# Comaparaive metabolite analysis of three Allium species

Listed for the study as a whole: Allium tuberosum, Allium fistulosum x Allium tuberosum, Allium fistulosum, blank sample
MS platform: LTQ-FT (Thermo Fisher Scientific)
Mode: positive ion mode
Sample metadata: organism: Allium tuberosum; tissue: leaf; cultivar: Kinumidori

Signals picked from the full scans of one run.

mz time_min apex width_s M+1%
925.277 51.84 3.3e4 142 -
537.160 51.89 1.6e4 70 -
379.035 51.89 1.6e4 59 -
1103.711 51.89 1.5e4 54 -
668.179 51.92 3.8e4 243 -
589.486 51.92 1.8e4 20 -
719.230 51.92 1.5e4 20 -
1074.316 51.92 1.5e4 75 -
702.203 51.95 2.6e4 69 -
1072.317 51.95 2.0e4 56 -
611.159 51.95 1.7e4 18 -
1123.649 51.97 8.8e4 170 -
732.566 51.97 4.0e4 18 40
704.214 52.00 5.7e4 201 -
850.258 52.06 5.4e4 145 -
718.230 52.06 2.9e4 118 -
1254.546 52.06 2.1e4 78 -
742.199 52.08 3.1e4 213 -
1125.654 52.08 2.2e4 79 -
686.191 52.08 1.7e4 60 -
777.237 52.11 5.8e4 150 -
650.127 52.11 1.7e4 26 -
619.440 52.11 1.5e4 12 -
960.602 52.14 5.0e4 15 61
865.273 52.14 3.3e4 86 57
792.249 52.14 2.4e4 72 67
768.567 52.14 2.2e4 28 -
947.205 52.17 3.4e4 68 -
374.304 52.17 1.8e4 15 -
630.204 52.17 1.8e4 107 -
1160.353 52.17 1.7e4 44 -
871.187 52.20 6.2e4 63 -
352.322 52.20 2.5e4 15 -
600.422 52.20 2.3e4 21 -
470.359 52.20 2.2e4 99 -
716.233 52.22 8.6e4 182 -
1169.266 52.22 3.7e4 44 -
1021.225 52.22 2.6e4 62 -
1146.338 52.22 1.9e4 88 -
401.285 52.25 7.2e4 14 32
